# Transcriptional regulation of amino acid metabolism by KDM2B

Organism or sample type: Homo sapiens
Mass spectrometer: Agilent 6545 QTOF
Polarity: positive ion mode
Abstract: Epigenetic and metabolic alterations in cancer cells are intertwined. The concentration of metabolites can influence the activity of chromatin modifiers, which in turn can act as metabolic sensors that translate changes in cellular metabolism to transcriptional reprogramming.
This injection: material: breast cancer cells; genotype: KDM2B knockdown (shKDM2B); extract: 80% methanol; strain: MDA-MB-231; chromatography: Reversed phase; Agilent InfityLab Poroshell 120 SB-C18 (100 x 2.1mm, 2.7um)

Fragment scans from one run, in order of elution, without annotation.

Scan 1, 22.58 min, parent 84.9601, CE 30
- trace (≤ 5 %): 67.0551, 68.0253
- minor (5–25 %): 56.9655, 71.9529
- major (25–60 %): 84.9604
- dominant (> 60 %): 56.0506

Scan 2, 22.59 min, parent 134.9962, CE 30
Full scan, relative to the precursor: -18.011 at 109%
- minor (5–25 %): 55.9353, 95.0501, 109.0106
- major (25–60 %): 84.9604
- dominant (> 60 %): 91.0551, 107.0501

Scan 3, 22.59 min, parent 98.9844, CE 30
- trace (≤ 5 %): 52.9907, 55.0551, 70.0662, 72.0451, 72.9337, 82.0296, 83.0861
- minor (5–25 %): 71.0498, 81.0706
- dominant (> 60 %): 98.9844

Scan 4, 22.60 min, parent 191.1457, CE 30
- minor (5–25 %): 59.0501, 69.8979, 89.9405, 95.0167, 105.9358, 107.9507, 113.9640, 123.9460, 127.9566, 135.0833, 145.9668, 149.9609, 163.9776, 177.9560
- major (25–60 %): 57.0709, 93.0374, 146.9616
- dominant (> 60 %): 128.9507

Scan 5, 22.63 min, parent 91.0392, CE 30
- trace (≤ 5 %): 56.0506, 59.0308, 65.0394, 70.0662, 74.0607
- minor (5–25 %): 55.9353, 60.0451, 73.0851
- major (25–60 %): 72.9377
- dominant (> 60 %): 72.0816

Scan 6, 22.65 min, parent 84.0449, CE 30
- trace (≤ 5 %): 55.0551, 56.9655, 71.9524
- minor (5–25 %): 56.0502
- dominant (> 60 %): 84.0453

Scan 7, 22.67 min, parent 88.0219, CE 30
- trace (≤ 5 %): 56.0505, 58.0659, 59.0501, 68.0503
- minor (5–25 %): 72.9987
- dominant (> 60 %): 70.0661

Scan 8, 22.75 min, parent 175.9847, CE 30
- trace (≤ 5 %): 86.0068, 89.0253, 95.0167, 116.9730, 132.9670, 161.0087, 161.9708
- minor (5–25 %): 114.9570, 115.9642, 117.9799, 131.0360
- dominant (> 60 %): 88.0221, 130.0325

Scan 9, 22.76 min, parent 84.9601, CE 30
- trace (≤ 5 %): 67.0551
- minor (5–25 %): 56.9655, 71.9524
- dominant (> 60 %): 56.0502

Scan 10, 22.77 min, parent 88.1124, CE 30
- trace (≤ 5 %): 56.0506, 58.0659, 59.0501, 68.0503
- minor (5–25 %): 72.9987
- dominant (> 60 %): 70.0662

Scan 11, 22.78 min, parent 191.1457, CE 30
- minor (5–25 %): 55.9353, 59.0503, 89.9405, 95.0167, 105.9352, 107.9507, 113.9640, 117.0724, 145.9672, 159.9450, 167.9726
- major (25–60 %): 57.0709, 93.0376, 135.0833, 146.9620, 149.9610, 177.9564
- dominant (> 60 %): 128.9508

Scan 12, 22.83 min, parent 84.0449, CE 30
- trace (≤ 5 %): 55.0551, 71.9524
- minor (5–25 %): 56.0506
- dominant (> 60 %): 84.0453

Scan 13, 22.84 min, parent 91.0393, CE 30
- trace (≤ 5 %): 55.0551, 58.9603, 60.9050, 62.9268, 74.0607, 87.8899
- minor (5–25 %): 55.9353, 70.0662, 72.9380, 73.0845
- dominant (> 60 %): 72.0817

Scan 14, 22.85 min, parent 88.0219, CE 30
- trace (≤ 5 %): 56.0502, 58.0658, 59.0501, 68.0503
- minor (5–25 %): 72.9987
- dominant (> 60 %): 70.0661

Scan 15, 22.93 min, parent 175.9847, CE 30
- trace (≤ 5 %): 86.0068, 89.0256, 98.9844, 116.9729, 128.9508, 132.9669, 143.9589, 161.0086
- minor (5–25 %): 114.9570, 115.9639, 117.9800, 131.0359
- dominant (> 60 %): 88.0221, 130.0325

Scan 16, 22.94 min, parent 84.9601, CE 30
- trace (≤ 5 %): 68.0253
- minor (5–25 %): 56.9659, 71.9524
- major (25–60 %): 84.9603
- dominant (> 60 %): 56.0506

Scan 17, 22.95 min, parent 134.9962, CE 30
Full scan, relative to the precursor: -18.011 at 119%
- minor (5–25 %): 55.9353, 90.9480, 115.9524
- major (25–60 %): 84.9604, 91.0542, 95.0501
- dominant (> 60 %): 107.0502

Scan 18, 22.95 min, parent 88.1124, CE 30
- trace (≤ 5 %): 56.0506, 58.0658, 59.0501, 72.0451
- minor (5–25 %): 72.9987
- dominant (> 60 %): 70.0661

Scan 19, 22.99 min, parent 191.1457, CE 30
- minor (5–25 %): 89.9405, 95.0167, 105.9348, 107.9507, 113.9640, 117.0736, 127.9566, 145.9665, 163.9776, 167.9726, 177.9563
- major (25–60 %): 57.0709, 59.0502, 93.0375, 135.0833, 146.9618, 149.9608
- dominant (> 60 %): 128.9506

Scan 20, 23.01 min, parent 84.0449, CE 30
- trace (≤ 5 %): 55.0551, 56.9659, 71.9524
- minor (5–25 %): 56.0506
- dominant (> 60 %): 84.0453

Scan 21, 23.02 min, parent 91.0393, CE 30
- trace (≤ 5 %): 60.0451, 64.0227, 65.0399, 68.0003, 73.0845, 74.0607
- minor (5–25 %): 55.9353, 70.0662, 72.9378
- dominant (> 60 %): 72.0817

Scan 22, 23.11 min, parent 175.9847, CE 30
- trace (≤ 5 %): 86.0068, 89.0254, 90.0174, 115.9640, 116.9726, 128.9508, 131.0360, 132.9671, 161.0086, 161.9705
- minor (5–25 %): 114.9569, 117.9800
- dominant (> 60 %): 88.0221, 130.0325

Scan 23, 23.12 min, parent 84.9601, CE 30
- minor (5–25 %): 56.9659, 71.9529
- major (25–60 %): 84.9603
- dominant (> 60 %): 56.0506

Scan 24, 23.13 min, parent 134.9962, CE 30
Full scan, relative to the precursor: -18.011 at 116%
- minor (5–25 %): 52.0140, 95.0501
- major (25–60 %): 55.9349, 91.0551
- dominant (> 60 %): 84.9604, 107.0502

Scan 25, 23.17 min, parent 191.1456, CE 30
- minor (5–25 %): 59.0501, 71.9298, 89.9405, 90.9480, 105.9349, 113.9640, 117.0736, 135.0829, 145.9668, 146.9618, 159.9469, 163.9776, 167.9726, 177.9566
- major (25–60 %): 57.0708, 93.0374, 149.9603
- dominant (> 60 %): 128.9507

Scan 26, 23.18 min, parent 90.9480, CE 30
- trace (≤ 5 %): 53.0181, 55.0551, 57.0582, 60.0455, 65.0394, 71.9298
- minor (5–25 %): 55.9353, 70.0662, 72.9378, 73.0845
- dominant (> 60 %): 72.0817

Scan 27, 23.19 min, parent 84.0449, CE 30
- trace (≤ 5 %): 55.0551, 56.9655, 71.9524
- minor (5–25 %): 56.0502
- dominant (> 60 %): 84.0453

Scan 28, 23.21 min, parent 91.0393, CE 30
- trace (≤ 5 %): 59.0308, 60.0455, 74.0607
- minor (5–25 %): 55.9353, 70.0662, 72.9377, 73.0845
- major (25–60 %): 91.0394
- dominant (> 60 %): 72.0816

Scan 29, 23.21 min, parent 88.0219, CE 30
- trace (≤ 5 %): 56.0505, 58.0659, 59.0501
- minor (5–25 %): 72.9986
- dominant (> 60 %): 70.0661

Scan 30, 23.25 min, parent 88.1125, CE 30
- trace (≤ 5 %): 56.0502, 58.0658, 59.0501, 60.0455, 68.0503, 71.0691, 72.0451
- minor (5–25 %): 72.9987
- dominant (> 60 %): 70.0661

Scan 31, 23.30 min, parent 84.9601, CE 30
- trace (≤ 5 %): 67.0551, 68.0253
- minor (5–25 %): 56.9655, 71.9524
- dominant (> 60 %): 56.0502

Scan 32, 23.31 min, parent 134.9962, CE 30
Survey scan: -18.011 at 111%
- minor (5–25 %): 55.9353, 72.0353, 93.1150, 95.0501
- major (25–60 %): 84.9604, 91.0551
- dominant (> 60 %): 107.0502

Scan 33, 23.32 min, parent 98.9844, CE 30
- trace (≤ 5 %): 55.0551, 72.0451, 81.0706, 82.0289, 83.0861
- minor (5–25 %): 70.0662, 71.0498
- dominant (> 60 %): 98.9844

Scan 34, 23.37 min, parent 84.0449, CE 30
- trace (≤ 5 %): 55.0551, 56.9655, 71.9523
- minor (5–25 %): 56.0502
- dominant (> 60 %): 84.0453

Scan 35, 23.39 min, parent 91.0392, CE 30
- trace (≤ 5 %): 66.0963, 74.0607, 80.0536, 82.8675, 86.9380
- minor (5–25 %): 55.9353, 70.0662, 72.9379, 73.0845
- dominant (> 60 %): 72.0817

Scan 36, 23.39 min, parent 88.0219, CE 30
- trace (≤ 5 %): 56.0506, 58.0659, 59.0501
- minor (5–25 %): 72.9987
- dominant (> 60 %): 70.0661

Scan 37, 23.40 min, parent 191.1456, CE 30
- minor (5–25 %): 59.0501, 89.9405, 95.0167, 105.9347, 107.9507, 113.9640, 117.0736, 123.9460, 145.9668, 149.9609, 159.9469, 163.9776, 177.9568
- major (25–60 %): 57.0709, 93.0375, 135.0835, 146.9620
- dominant (> 60 %): 128.9506

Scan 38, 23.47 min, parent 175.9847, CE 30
- trace (≤ 5 %): 86.0067, 89.0253, 90.0182, 115.9641, 116.9718, 132.9666, 161.0089, 161.9692
- minor (5–25 %): 114.9570, 117.9799, 131.0359
- dominant (> 60 %): 88.0221, 130.0325

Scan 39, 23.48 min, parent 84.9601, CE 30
- trace (≤ 5 %): 68.0253
- minor (5–25 %): 56.9659, 71.9525
- major (25–60 %): 84.9603
- dominant (> 60 %): 56.0502

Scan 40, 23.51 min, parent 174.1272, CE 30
- trace (≤ 5 %): 97.9695, 105.9359, 116.9670, 128.9508, 130.9827, 132.0815, 148.9765
- minor (5–25 %): 72.9379, 90.9481, 131.9733, 141.9584, 160.0136, 161.0089
- major (25–60 %): 113.9640, 159.0129, 174.1288
- dominant (> 60 %): 88.0222, 130.0325

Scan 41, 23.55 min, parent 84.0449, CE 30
- trace (≤ 5 %): 55.0551, 56.9659, 71.9518
- minor (5–25 %): 56.0502
- dominant (> 60 %): 84.0453

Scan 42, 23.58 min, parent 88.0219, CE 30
- trace (≤ 5 %): 56.0506, 58.0663, 59.0501, 68.0503
- minor (5–25 %): 72.9987
- dominant (> 60 %): 70.0661

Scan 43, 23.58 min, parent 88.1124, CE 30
- trace (≤ 5 %): 56.0506, 58.0659, 59.0501, 68.0503, 72.0450
- minor (5–25 %): 72.9987
- dominant (> 60 %): 70.0661

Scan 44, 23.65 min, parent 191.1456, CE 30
- minor (5–25 %): 59.0502, 89.9405, 95.0167, 105.9346, 107.9507, 113.9640, 117.0736, 123.9460, 145.9664, 159.9450, 163.9776
- major (25–60 %): 57.0708, 93.0375, 135.0833, 146.9620, 149.9611, 177.9565
- dominant (> 60 %): 128.9507

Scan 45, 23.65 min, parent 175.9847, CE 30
- trace (≤ 5 %): 86.0069, 89.0254, 95.0165, 115.9643, 116.9729, 131.0363, 132.0283, 132.9671, 161.0090, 161.9708
- minor (5–25 %): 114.9571, 117.9799
- dominant (> 60 %): 88.0221, 130.0325

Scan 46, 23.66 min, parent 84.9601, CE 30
- minor (5–25 %): 56.9659, 71.9525
- major (25–60 %): 84.9603
- dominant (> 60 %): 56.0506

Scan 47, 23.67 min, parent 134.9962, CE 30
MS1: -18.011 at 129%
- minor (5–25 %): 90.9480
- major (25–60 %): 91.0551
- dominant (> 60 %): 84.9604, 107.0499

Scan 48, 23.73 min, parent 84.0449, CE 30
- trace (≤ 5 %): 55.0551, 56.9659, 67.0551
- minor (5–25 %): 56.0506
- dominant (> 60 %): 84.0453

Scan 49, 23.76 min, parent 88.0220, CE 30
- trace (≤ 5 %): 56.0506, 58.0659, 59.0501, 68.0503
- minor (5–25 %): 72.9987
- dominant (> 60 %): 70.0661

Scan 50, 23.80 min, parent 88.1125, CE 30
- trace (≤ 5 %): 56.0506, 58.0659, 72.0451
- minor (5–25 %): 72.9987
- dominant (> 60 %): 70.0661

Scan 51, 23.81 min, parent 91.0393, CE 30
- trace (≤ 5 %): 60.0455, 63.0386, 65.0394, 70.0656, 79.8766
- minor (5–25 %): 55.9353, 72.9379, 73.0845
- major (25–60 %): 91.0394
- dominant (> 60 %): 72.0817

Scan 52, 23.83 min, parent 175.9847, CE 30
- trace (≤ 5 %): 86.0069, 89.0255, 90.0182, 115.9642, 116.9726, 131.0357, 132.9667, 161.0089, 161.9708
- minor (5–25 %): 114.9570, 117.9799
- dominant (> 60 %): 88.0221, 130.0325

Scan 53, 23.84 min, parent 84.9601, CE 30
- minor (5–25 %): 56.9656, 71.9530
- major (25–60 %): 84.9603
- dominant (> 60 %): 56.0502

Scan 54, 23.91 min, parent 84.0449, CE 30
- trace (≤ 5 %): 53.0031, 55.0551
- minor (5–25 %): 56.0502
- dominant (> 60 %): 84.0453

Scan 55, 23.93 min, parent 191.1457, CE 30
- minor (5–25 %): 89.9405, 95.0167, 105.9356, 113.9640, 117.0736, 123.9460, 127.9566, 159.9469, 163.9776
- major (25–60 %): 57.0708, 59.0502, 93.0374, 135.0831, 145.9668, 146.9617, 149.9607, 177.9563
- dominant (> 60 %): 128.9507

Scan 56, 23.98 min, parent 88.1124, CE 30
- trace (≤ 5 %): 56.0506, 58.0659, 68.0503, 71.0692, 72.0451
- minor (5–25 %): 72.9987
- dominant (> 60 %): 70.0661

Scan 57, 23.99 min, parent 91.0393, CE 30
- trace (≤ 5 %): 57.0582, 60.0451, 62.0896, 65.0394, 73.0532, 77.8821
- minor (5–25 %): 55.9353, 70.0662, 72.9378
- dominant (> 60 %): 72.0817

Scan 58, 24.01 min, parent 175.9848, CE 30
- trace (≤ 5 %): 86.0068, 89.0253, 90.0181, 95.0165, 115.9642, 116.9717, 161.0103
- minor (5–25 %): 114.9570, 117.9799, 131.0363
- dominant (> 60 %): 88.0221, 130.0325

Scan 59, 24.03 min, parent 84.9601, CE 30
- trace (≤ 5 %): 68.0253
- minor (5–25 %): 56.9659, 71.9525
- major (25–60 %): 84.9603
- dominant (> 60 %): 56.0506

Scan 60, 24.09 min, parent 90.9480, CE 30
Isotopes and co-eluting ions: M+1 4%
- trace (≤ 5 %): 55.9353, 73.0851
- minor (5–25 %): 70.0662, 72.9379
- dominant (> 60 %): 72.0817

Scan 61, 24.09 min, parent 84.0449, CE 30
- trace (≤ 5 %): 55.0551, 56.9659
- minor (5–25 %): 56.0506
- dominant (> 60 %): 84.0453

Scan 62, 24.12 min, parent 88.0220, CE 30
- trace (≤ 5 %): 56.0506, 58.0659, 68.0503, 69.0712
- minor (5–25 %): 72.9987
- dominant (> 60 %): 70.0661

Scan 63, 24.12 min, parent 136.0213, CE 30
- minor (5–25 %): 57.0263, 72.9337, 118.9054, 122.9185, 124.1308
- major (25–60 %): 55.9353, 90.9489, 95.0501, 107.0490
- dominant (> 60 %): 91.0552

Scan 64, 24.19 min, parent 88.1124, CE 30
- trace (≤ 5 %): 56.0502, 58.0659, 68.0503, 71.0691, 72.0451
- minor (5–25 %): 72.9986
- dominant (> 60 %): 70.0661

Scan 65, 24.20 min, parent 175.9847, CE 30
- trace (≤ 5 %): 86.0065, 89.0253, 115.9641, 116.9728, 131.0361, 132.9671, 161.0083, 161.9708
- minor (5–25 %): 114.9569, 117.9798
- dominant (> 60 %): 88.0220, 130.0324

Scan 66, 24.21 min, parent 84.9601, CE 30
- trace (≤ 5 %): 67.0551
- minor (5–25 %): 56.9659, 71.9524
- major (25–60 %): 84.9604
- dominant (> 60 %): 56.0502

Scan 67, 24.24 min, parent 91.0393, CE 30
- trace (≤ 5 %): 51.9234, 60.0455, 65.0394, 66.0301, 73.0845, 74.0607
- minor (5–25 %): 55.9353, 70.0662, 72.9378
- dominant (> 60 %): 72.0818

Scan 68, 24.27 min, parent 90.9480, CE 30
- trace (≤ 5 %): 55.9353, 57.0582, 60.0455, 65.0394, 68.9575, 73.0851
- minor (5–25 %): 70.0662, 72.9377
- dominant (> 60 %): 72.0817

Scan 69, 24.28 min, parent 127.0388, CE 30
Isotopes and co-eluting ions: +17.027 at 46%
- minor (5–25 %): 55.0187, 71.0498, 81.0706, 82.0656, 83.0861, 84.0819, 109.0289
- dominant (> 60 %): 127.0391

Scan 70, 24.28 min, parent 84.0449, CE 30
- trace (≤ 5 %): 55.0551, 57.0345, 71.9524
- minor (5–25 %): 56.0506
- dominant (> 60 %): 84.0453

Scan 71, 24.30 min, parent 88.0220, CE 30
- trace (≤ 5 %): 56.0505, 58.0663, 59.0501, 68.0503
- minor (5–25 %): 72.9986
- dominant (> 60 %): 70.0661

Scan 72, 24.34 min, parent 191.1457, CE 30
- minor (5–25 %): 89.9405, 95.0167, 105.9354, 113.9640, 117.0736, 123.9460, 127.9566, 159.9469, 191.1458
- major (25–60 %): 59.0502, 93.0375, 135.0832, 145.9666, 146.9620, 149.9610, 177.9564
- dominant (> 60 %): 57.0709, 128.9507

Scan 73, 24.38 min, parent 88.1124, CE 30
- trace (≤ 5 %): 56.0506, 58.0659, 59.0501, 68.0503, 71.0691, 72.0451
- minor (5–25 %): 72.9987
- dominant (> 60 %): 70.0661

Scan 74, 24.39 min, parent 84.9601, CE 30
- trace (≤ 5 %): 68.0253
- minor (5–25 %): 57.0346, 71.9530
- major (25–60 %): 84.9604
- dominant (> 60 %): 56.0502
